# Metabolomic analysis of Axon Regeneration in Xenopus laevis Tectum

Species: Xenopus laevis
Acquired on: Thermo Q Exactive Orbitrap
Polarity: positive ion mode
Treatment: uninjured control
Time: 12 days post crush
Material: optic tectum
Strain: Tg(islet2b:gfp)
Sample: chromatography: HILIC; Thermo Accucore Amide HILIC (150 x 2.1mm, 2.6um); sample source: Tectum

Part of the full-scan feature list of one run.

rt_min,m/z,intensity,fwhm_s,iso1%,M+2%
2.61,330.3143,6.7e5,7,-,-
2.61,354.1474,6.6e5,5,-,-
2.61,527.2733,6.5e5,5,-,-
2.61,437.2342,6.3e5,3,-,-
2.61,581.3641,6.2e5,5,-,-
2.61,652.4091,6.0e5,5,-,-
2.61,81.9883,5.9e5,7,-,-
2.61,460.2678,5.7e5,3,-,-
2.61,696.4356,5.6e5,5,-,-
2.61,127.1228,5.4e5,3,-,-
2.61,198.0972,5.4e5,8,-,-
2.61,568.3407,5.4e5,3,-,-
2.61,230.2472,5.3e5,5,-,-
2.61,193.1331,5.2e5,3,-,-
2.61,585.2868,5.2e5,5,-,-
2.61,334.2862,5.2e5,5,-,-
2.61,371.0909,5.0e5,8,-,-
2.61,495.0887,5.0e5,7,-,-
2.61,388.2402,5.0e5,3,-,-
2.61,200.0537,4.8e5,5,-,-
2.61,656.3927,4.8e5,7,-,-
2.61,222.1693,4.6e5,4,-,-
2.61,82.0529,4.4e5,5,-,-
2.61,220.0896,4.3e5,13,-,-
2.61,276.2677,4.3e5,4,-,-
2.61,462.3481,4.2e5,5,-,-
2.61,273.0832,4.2e5,4,-,-
2.61,84.0578,4.1e5,5,-,-
2.61,214.2523,4.0e5,5,-,-
2.61,526.4295,4.0e5,3,-,-
2.61,286.3094,3.9e5,5,-,-
2.61,148.0964,3.7e5,13,-,-
2.61,326.2526,3.7e5,5,-,-
2.61,743.4509,3.5e5,5,-,-
2.61,340.3562,3.3e5,10,-,-
2.61,570.4552,3.2e5,5,-,-
2.61,286.2730,3.2e5,23,-,-
2.61,172.1690,3.2e5,8,-,-
2.61,774.5398,3.1e5,5,-,-
2.61,744.4451,3.0e5,8,-,-
2.61,405.0522,3.0e5,7,-,-
2.61,812.5194,2.9e5,5,-,-
2.61,173.1069,2.7e5,13,-,-
2.61,195.0983,2.4e5,8,-,-
2.61,87.7023,2.3e5,5,-,-
2.61,536.3634,2.3e5,10,-,-
2.61,138.0658,2.2e5,8,-,-
2.61,556.4396,2.0e5,10,-,-
2.61,174.1847,1.9e5,7,-,-
2.61,283.1741,1.9e5,8,-,-
2.68,82.0484,9.2e4,8,-,-
2.68,114.0661,8.0e4,6,-,-
2.68,92.9455,6.9e4,8,-,-
2.70,82.0529,6.5e5,4,-,-
2.70,812.5199,4.1e5,5,47,-
2.70,810.5037,2.2e5,6,-,-
2.72,352.1811,1.3e6,4,-,-
2.72,270.3145,1.3e6,4,-,-
2.72,353.1439,1.3e6,4,26,-
2.72,340.3925,1.2e6,4,-,-
2.72,476.3049,1.2e6,4,25,-
2.72,212.1485,1.2e6,4,-,-
2.72,299.3047,1.2e6,4,-,-
2.72,116.1069,1.1e6,4,-,-
2.72,177.0878,1.1e6,4,-,-
2.72,610.3696,1.1e6,4,32,35
2.72,271.2734,1.1e6,4,-,-
2.72,566.3435,1.1e6,4,-,-
2.72,488.3564,1.0e6,4,-,-
2.72,409.1820,1.0e6,4,-,-
2.72,312.3613,1.0e6,4,-,-
2.72,349.1820,1.0e6,9,-,-
2.72,240.1797,9.9e5,5,-,-
2.72,365.1559,9.8e5,4,-,-
2.72,313.3201,9.7e5,4,-,-
2.72,119.1178,9.6e5,4,-,-
2.72,664.4607,9.6e5,4,33,-
2.72,288.2886,9.4e5,4,15,-
2.72,321.1298,9.3e5,4,-,-
2.72,312.2885,9.3e5,4,-,-
2.72,520.3310,9.2e5,4,27,-
2.72,296.2937,9.0e5,6,-,-
2.72,597.3380,8.6e5,4,-,-
2.72,69.0453,8.6e5,4,-,-
2.72,130.1588,8.4e5,5,-,-
2.72,195.1221,8.4e5,4,-,-
2.72,242.2833,8.4e5,4,-,-
2.72,522.3174,8.2e5,4,-,-
2.72,138.0424,8.2e5,6,-,-
2.72,374.3404,8.0e5,4,35,-
2.72,285.2891,7.9e5,4,-,-
2.72,641.3640,7.9e5,4,-,-
2.72,393.2079,7.9e5,9,-,-
2.72,270.2782,7.5e5,5,-,-
2.72,414.3352,7.4e5,4,-,-
2.72,251.1845,7.2e5,6,-,-
2.72,336.2360,7.2e5,4,-,-
2.72,366.2909,6.9e5,4,-,-
2.72,198.0971,6.9e5,6,-,-
2.72,497.2343,6.9e5,6,-,-
2.72,708.4867,6.8e5,4,30,-
2.72,308.2421,6.8e5,5,-,-
2.72,111.0917,6.6e5,4,-,-
2.72,127.1228,6.5e5,6,-,-
2.72,180.0584,6.4e5,4,-,-
2.72,444.3303,6.3e5,5,-,-
2.72,258.2782,6.2e5,5,-,-
2.72,188.1640,6.1e5,4,-,-
2.72,115.1229,6.1e5,4,-,-
2.72,285.3270,5.9e5,5,-,-
2.72,362.2465,5.8e5,4,-,-
2.72,155.0752,5.8e5,5,-,-
2.72,774.5406,5.8e5,5,39,-
2.72,564.3570,5.6e5,4,23,-
2.72,200.2366,5.6e5,5,-,-
2.72,153.1382,5.6e5,5,-,-
2.72,493.3119,5.6e5,6,-,-
2.72,277.1131,5.6e5,4,-,-
2.72,698.4215,5.5e5,4,45,-
2.72,195.0983,5.4e5,4,-,-
2.72,388.2402,5.4e5,4,-,-
2.72,654.3956,5.3e5,4,33,-
2.72,286.3094,5.3e5,5,-,-
2.72,338.2595,5.3e5,4,-,-
2.72,236.1498,5.2e5,6,-,-
2.72,328.2317,5.1e5,4,-,-
2.72,388.3923,5.1e5,5,-,-
2.72,268.2108,5.1e5,4,-,-
2.72,239.1480,5.0e5,5,-,-
2.72,196.2054,4.8e5,4,-,-
2.72,250.2004,4.8e5,6,-,-
2.72,388.3196,4.7e5,4,-,-
2.72,478.2913,4.7e5,5,-,-
2.72,296.2421,4.5e5,4,-,-
2.72,133.0757,4.5e5,5,-,-
2.72,210.1345,4.4e5,5,-,-
2.72,252.1433,4.3e5,5,-,-
2.72,376.3560,4.3e5,3,-,-
2.72,222.1692,4.2e5,5,-,-
2.72,796.5391,4.2e5,5,-,-
2.72,233.0778,4.2e5,9,-,-
2.72,195.1486,4.2e5,4,-,-
2.72,214.2522,4.1e5,6,-,-
2.72,374.2612,4.1e5,5,-,-
2.72,193.1330,4.1e5,4,-,-
2.72,742.4476,4.1e5,4,-,-
2.72,599.3883,4.1e5,4,-,-
2.72,155.1174,4.0e5,4,-,-
2.72,390.3352,4.0e5,5,-,-
2.72,114.1277,4.0e5,4,-,-
2.72,460.2675,3.9e5,6,-,-
2.72,97.0762,3.9e5,4,-,-
2.72,71.0820,3.8e5,4,-,-
2.72,354.4082,3.6e5,5,-,-
2.72,750.5415,3.6e5,5,-,-
2.72,748.5249,3.5e5,5,73,-
2.72,101.1075,3.5e5,4,-,-
2.72,481.2601,3.4e5,7,-,-
2.72,334.2860,3.3e5,5,-,-
2.72,110.0713,3.2e5,8,-,-
2.72,462.3477,3.2e5,8,-,-
2.72,230.2472,3.1e5,6,-,-
2.72,752.5131,3.1e5,4,-,-
2.72,437.2342,3.1e5,4,-,-
2.72,314.3405,3.0e5,4,-,-
2.72,119.0853,2.9e5,5,-,-
2.72,652.4089,2.9e5,5,-,-
2.72,330.1987,2.7e5,6,-,-
2.72,387.0857,2.7e5,9,-,-
2.72,122.0963,2.7e5,4,-,-
2.72,140.0678,2.7e5,9,-,-
2.72,790.5346,2.6e5,4,-,-
2.72,608.3825,2.5e5,5,-,-
2.72,362.3040,2.5e5,5,-,-
2.72,400.3043,2.5e5,5,-,-
2.72,183.1001,2.3e5,5,-,-
2.72,295.0652,2.1e5,7,-,-
2.72,379.1640,2.0e5,6,-,-
2.72,155.0689,2.0e5,6,-,-
2.72,696.4350,2.0e5,6,-,-
2.72,811.5075,2.0e5,7,-,-
2.72,166.0718,1.9e5,5,-,-
2.72,124.0868,1.8e5,6,-,-
2.72,562.4150,1.8e5,8,-,-
2.72,434.2653,1.6e5,8,-,-
2.72,87.7030,1.6e5,4,-,-
2.72,740.4606,1.6e5,5,-,-
2.72,420.3305,1.5e5,6,-,-
2.72,87.7008,1.3e5,5,-,-
2.72,87.7019,1.3e5,5,-,-
2.72,143.0811,1.3e5,7,-,-
2.80,272.2573,1.0e6,21,14,-
2.80,118.1225,6.5e5,22,-,-
2.80,167.1538,5.9e5,7,-,-
2.80,342.3353,5.3e5,7,-,-
2.80,326.3769,4.4e5,4,-,-
2.80,340.3925,3.5e5,19,-,-
2.80,340.3197,2.7e5,12,-,-
2.80,137.0647,2.6e5,22,-,-
2.80,664.4604,2.6e5,23,-,-
2.80,414.3351,2.3e5,12,-,-
2.80,654.3951,2.2e5,21,-,-
2.80,374.3403,2.1e5,21,-,-
2.80,368.3510,2.0e5,20,-,-
2.80,388.2403,1.9e5,19,-,-
2.80,336.2359,1.9e5,14,-,-
2.80,91.0540,9.3e4,4,-,-
2.82,273.0832,7.9e5,15,15,-
2.82,102.1278,5.3e5,5,-,-
2.82,749.5280,2.5e5,15,-,-
2.82,811.5067,1.5e5,18,-,-
2.82,155.0689,1.5e5,22,-,-
2.82,87.7048,1.1e5,20,-,-
2.82,183.1001,1.0e5,14,-,-
2.84,138.0424,6.5e5,18,-,-
2.84,750.5414,5.5e5,17,49,-
2.84,138.1216,4.7e5,26,-,-
2.84,106.0863,3.0e5,16,-,-
2.84,122.0810,2.3e5,15,-,-
2.84,123.0551,2.1e5,54,-,-
2.84,762.5037,2.0e5,19,46,-
2.84,143.0811,1.5e5,45,-,-
2.84,389.2992,1.1e5,9,-,-
2.84,374.2609,1.1e5,10,-,-
2.84,87.7007,1.0e5,7,-,-
2.84,87.6999,1.0e5,10,-,-
2.84,92.9453,1.0e5,5,-,-
2.84,171.1486,8.6e4,7,-,-
2.86,69.0452,6.9e5,6,-,-
2.86,77.0714,1.3e5,8,-,-
2.86,87.7029,9.3e4,12,-,-
2.86,722.5091,9.2e4,10,-,-
2.87,764.5199,1.2e6,20,55,-
2.87,774.5405,8.1e5,15,46,-
2.87,288.2886,6.4e5,21,17,-
2.87,317.2140,6.0e5,9,-,-
2.87,812.5199,5.0e5,15,55,-
2.87,748.5252,4.9e5,19,-,-
2.87,177.0878,4.8e5,22,-,-
2.87,298.3457,4.4e5,21,21,-
2.87,319.2944,4.1e5,18,-,-
2.87,300.2886,4.0e5,7,-,-
2.87,793.5545,4.0e5,20,-,-
2.87,351.1997,3.6e5,19,-,-
2.87,810.5035,3.4e5,9,-,-
2.87,566.3432,2.9e5,7,-,-
2.87,347.3124,2.9e5,8,-,-
2.87,460.2674,2.9e5,21,-,-
2.87,767.5386,2.8e5,19,-,-
2.87,284.2057,2.6e5,20,-,-
2.87,791.5385,2.5e5,21,-,-
2.87,700.5248,2.3e5,18,-,-
2.87,478.2911,1.9e5,10,-,-
2.87,739.5072,1.8e5,19,-,-
2.87,777.5590,1.7e5,13,-,-
2.87,388.3922,1.6e5,10,-,-
2.87,137.0584,1.5e5,16,-,-
2.87,91.0542,1.5e5,5,-,-
2.87,432.2364,1.4e5,14,-,-
2.87,788.5190,1.3e5,26,-,-
2.87,210.1692,1.3e5,10,-,-
2.87,301.2039,1.3e5,15,-,-
2.87,354.4080,1.3e5,13,-,-
2.87,96.0576,1.2e5,35,-,-
2.87,210.1342,1.0e5,13,-,-
2.87,393.3802,9.1e4,10,-,-
2.87,550.6264,8.9e4,13,-,-
2.87,388.3195,8.6e4,9,-,-
2.89,71.0245,7.3e5,121,-,-
2.89,95.0242,4.9e5,8,-,-
2.89,179.1480,1.3e5,14,-,-
2.89,190.1068,1.1e5,25,-,-
2.89,87.7012,1.0e5,18,-,-
2.89,87.7064,9.9e4,7,-,-
2.91,114.0661,1.2e6,7,-,-
2.91,440.2660,1.4e5,21,-,-
2.91,79.0421,1.2e5,118,-,-
2.91,336.3095,9.1e4,30,-,-
2.93,100.0871,1.3e6,28,-,-
2.93,79.9901,4.2e5,8,-,-
2.93,768.5515,2.6e5,20,50,-
2.93,334.2858,2.1e5,19,-,-
2.93,149.0817,2.0e5,107,-,-
2.93,296.2421,1.9e5,21,-,-
2.93,698.4211,1.5e5,15,-,-
2.93,87.7035,1.4e5,22,-,-
2.93,729.5593,1.1e5,7,-,-
2.93,786.5033,1.0e5,15,-,-
2.94,196.2054,2.0e5,22,-,-
2.94,728.5557,1.4e5,20,-,-
2.94,420.3302,1.3e5,54,-,-
2.94,286.2729,8.9e4,14,-,-
2.94,166.0858,8.7e4,14,-,-
2.96,84.0578,7.5e5,4,-,-
2.96,814.5337,1.4e5,15,-,-
2.96,789.3366,1.1e5,12,-,-
2.96,752.5563,1.1e5,9,-,-
2.96,477.3081,9.0e4,13,-,-
2.96,138.0910,7.0e4,8,-,-
2.98,766.5361,4.0e5,20,-,-
2.98,137.0426,2.4e5,21,-,-
2.98,251.2037,8.8e4,32,-,-
3.00,738.5042,3.6e5,20,-,-
3.00,208.1173,3.3e5,20,-,-
3.00,83.0688,1.7e5,7,-,-
3.00,741.5232,1.1e5,21,-,-
3.00,126.1105,9.8e4,20,-,-
3.00,210.1694,8.6e4,4,-,-
3.00,220.2052,7.5e4,17,-,-
3.01,84.0578,8.1e5,9,-,-
3.01,152.0813,5.6e5,44,-,-
3.01,99.0554,1.0e5,62,-,-
3.03,274.2730,1.3e5,21,-,-
3.03,83.0809,9.7e4,8,-,-
3.03,168.0650,9.6e4,17,-,-
3.03,199.1223,8.8e4,19,-,-
3.05,299.3046,1.2e6,14,24,-
3.05,271.2734,1.1e6,18,17,-
3.05,228.2678,1.1e6,17,13,-
3.05,286.3094,1.0e6,17,25,-
3.05,228.2315,1.0e6,13,16,-
3.05,313.3201,1.0e6,15,20,-
3.05,314.3041,9.1e5,9,-,-
3.05,300.2006,8.4e5,18,-,-
3.05,69.0453,7.9e5,15,-,-
3.05,212.1485,7.7e5,27,-,-
3.05,344.2266,7.6e5,22,20,50
3.05,388.2526,7.6e5,17,-,-
3.05,792.5516,7.5e5,20,-,-
3.05,352.1811,7.4e5,7,19,-
3.05,346.3091,7.4e5,16,-,-
3.05,285.2890,7.3e5,14,16,-
3.05,250.1038,6.4e5,12,-,-
3.05,282.3146,5.9e5,7,-,-
3.05,198.0971,5.9e5,18,-,-
3.05,233.2004,5.7e5,14,-,-
3.05,236.1498,5.7e5,22,-,-
3.05,320.2881,5.7e5,20,22,14
3.05,432.2787,5.5e5,20,-,-
3.05,790.5354,5.5e5,20,-,-
3.05,361.3643,5.4e5,20,-,-
3.05,139.1226,5.4e5,18,-,-
3.05,251.1844,5.3e5,15,14,-
3.05,476.3049,4.8e5,19,-,-
3.05,348.3248,4.8e5,20,-,-
3.05,250.2003,4.7e5,113,-,-
3.05,179.0751,4.7e5,21,-,-
3.05,368.4237,4.7e5,21,-,-
3.05,312.3613,4.5e5,4,-,-
3.05,318.2781,4.5e5,6,-,-
3.05,599.3880,4.5e5,15,51,-
3.05,195.1221,4.5e5,26,-,-
3.05,308.2420,4.4e5,34,15,-
3.05,532.3825,4.3e5,22,35,-
3.05,270.3145,4.3e5,9,-,-
3.05,240.1797,4.2e5,21,-,-
3.05,268.2108,4.1e5,25,-,-
3.05,620.4345,4.0e5,10,27,-
3.05,488.3564,4.0e5,16,-,-
3.05,576.4085,3.9e5,22,39,-
3.05,520.3310,3.6e5,17,-,-
3.05,508.3322,3.6e5,5,-,-
3.05,316.3200,3.4e5,14,24,-
3.05,378.1966,3.3e5,7,-,-
3.05,180.0584,3.2e5,22,-,-
3.05,193.1330,3.0e5,21,-,-
3.05,444.3304,3.0e5,5,-,-
3.05,214.2522,3.0e5,21,-,-
3.05,360.2366,2.9e5,7,-,-
3.05,270.2782,2.9e5,8,-,-
3.05,213.1379,2.9e5,9,-,-
3.05,314.3404,2.8e5,20,-,-
3.05,285.3269,2.8e5,19,-,-
3.05,200.2366,2.7e5,19,-,-
3.05,452.2659,2.6e5,7,-,-
3.05,366.2908,2.5e5,17,-,-
3.05,349.3281,2.5e5,5,-,-
3.05,242.2834,2.4e5,7,-,-
3.05,239.1481,2.4e5,9,-,-
3.05,345.1796,2.3e5,20,-,-
3.05,142.1416,2.3e5,5,-,-
3.05,708.4869,2.3e5,7,-,-
3.05,338.2596,2.2e5,9,-,-
3.05,522.3175,2.1e5,7,-,-
3.05,740.5199,2.1e5,18,-,-
3.05,233.1739,2.0e5,26,-,-
3.05,252.1433,2.0e5,23,-,-
3.05,124.0867,2.0e5,27,-,-
3.05,564.3568,1.9e5,10,-,-
3.05,635.3643,1.9e5,21,-,-
3.05,296.2936,1.8e5,8,-,-
3.05,528.2699,1.7e5,25,-,-
3.05,369.3826,1.7e5,13,-,-
3.05,244.2263,1.7e5,8,-,-
3.05,328.2318,1.6e5,7,-,-
3.05,330.3142,1.6e5,5,-,-
3.05,111.0553,1.6e5,20,-,-
3.05,312.2157,1.6e5,9,-,-
3.05,277.0767,1.5e5,27,-,-
3.05,555.2890,1.5e5,20,-,-
